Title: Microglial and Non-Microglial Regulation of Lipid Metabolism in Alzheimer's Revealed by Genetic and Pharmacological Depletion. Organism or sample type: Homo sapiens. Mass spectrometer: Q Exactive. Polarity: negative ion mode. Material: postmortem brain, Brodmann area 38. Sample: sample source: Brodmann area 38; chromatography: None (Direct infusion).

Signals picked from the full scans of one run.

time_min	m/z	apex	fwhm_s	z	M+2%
1.33	591.224	4.2e4	3	-	-
1.33	570.335	4.0e4	10	-	-
1.34	725.932	5.3e4	3	-	-
1.34	880.601	4.9e4	15	-	-
1.34	855.494	4.6e4	8	-	-
1.34	688.292	4.4e4	3	-	-
1.35	678.398	5.1e4	19	-	-
1.35	846.495	5.0e4	14	-	-
1.35	890.575	4.5e4	28	-	-
1.35	871.562	3.9e4	7	-	-
1.35	819.529	3.4e4	13	-	-
1.35	864.604	3.1e4	6	-	-
1.36	812.654	5.2e4	7	-	-
1.36	794.525	3.2e4	5	-	-
1.38	827.556	5.6e4	32	-	-
1.38	993.535	5.0e4	21	-	-
1.39	787.848	5.6e4	12	-	-
1.39	816.526	5.5e4	57	-	-
1.39	673.388	4.8e4	4	-	-
1.39	754.532	3.4e4	3	-	-
1.40	943.796	5.3e4	6	-	-
1.40	565.534	5.2e4	69	-	-
1.41	805.513	6.0e4	3	-	-
1.41	832.563	6.0e4	18	-	-
1.41	781.514	5.6e4	4	-	-
1.41	760.534	5.5e4	14	-	-
1.41	563.499	5.3e4	12	-	-
1.41	888.661	5.1e4	9	-	-
1.41	983.837	4.7e4	6	-	-
1.41	566.290	4.2e4	8	-	-
1.42	592.358	6.2e4	31	-	-
1.42	650.397	6.0e4	30	-	-
1.42	735.289	5.9e4	7	-	-
1.42	819.578	5.4e4	8	-	-
1.42	759.495	5.3e4	9	-	-
1.42	769.528	5.2e4	8	-	-
1.42	831.530	5.2e4	6	-	-
1.42	942.919	5.1e4	35	-	-
1.42	774.558	4.9e4	32	-	-
1.42	579.273	4.5e4	12	-	-
1.42	973.566	4.1e4	4	-	-
1.42	910.930	4.1e4	14	-	-
1.42	805.535	3.5e4	5	-	-
1.43	750.476	6.1e4	22	-	-
1.43	740.513	6.0e4	11	-	-
1.43	829.572	5.9e4	9	-	-
1.43	570.336	5.5e4	4	-	-
1.43	553.289	5.2e4	11	-	-
1.43	596.351	4.8e4	26	-	-
1.43	660.547	4.7e4	7	-	-
1.43	836.936	4.7e4	12	-	-
1.43	685.511	3.6e4	5	-	-
1.44	583.452	6.2e4	9	-	-
1.44	984.590	5.3e4	6	-	-
1.44	730.495	5.0e4	3	-	-
1.44	799.561	4.4e4	5	-	-
1.44	992.522	4.4e4	4	-	-
1.44	908.529	4.2e4	4	-	-
1.44	593.403	3.8e4	8	-	-
1.44	818.498	3.3e4	6	-	-
1.45	878.622	6.2e4	14	-	-
1.45	587.496	4.6e4	4	-	-
1.45	679.501	4.4e4	10	-	-
1.45	802.514	4.1e4	15	-	-
1.45	840.525	3.4e4	5	-	-
1.46	722.966	6.0e4	22	-	-
1.46	766.564	5.3e4	9	-	-
1.46	848.630	5.2e4	24	-	-
1.46	872.833	5.0e4	4	-	-
1.46	808.562	4.7e4	10	-	-
1.46	917.495	4.6e4	4	-	-
1.46	710.945	6.1e4	5	-	-
1.46	793.527	4.9e4	27	-	-
1.46	709.937	4.3e4	5	-	-
1.46	724.941	3.4e4	5	-	-
1.49	827.674	5.3e4	27	-	-
1.49	869.602	5.0e4	11	-	-
1.49	606.875	4.5e4	5	-	-
1.50	859.655	3.8e4	6	-	-
1.53	783.531	5.8e4	21	-	-
1.53	752.507	4.3e4	5	-	-
1.53	901.536	3.7e4	3	-	-
1.53	755.572	6.1e4	19	-	-
1.53	730.496	5.4e4	4	-	-
1.53	855.495	4.9e4	19	-	-
1.53	576.443	4.6e4	18	-	-
1.53	715.501	3.5e4	3	-	-
1.54	821.849	3.8e4	7	-	-
1.54	581.272	3.6e4	8	-	-
1.57	679.500	3.5e4	4	-	-
1.58	551.185	3.4e4	8	-	-
1.59	830.584	5.2e4	5	-	-
1.59	698.506	4.3e4	5	-	-
1.59	734.464	3.9e4	6	-	-
1.60	701.488	6.1e4	6	-	-
1.60	992.522	6.0e4	4	-	-
1.60	958.574	5.9e4	7	-	-
1.60	793.550	5.3e4	26	-	-
1.60	581.509	4.8e4	8	-	-
1.60	973.567	4.8e4	10	-	-
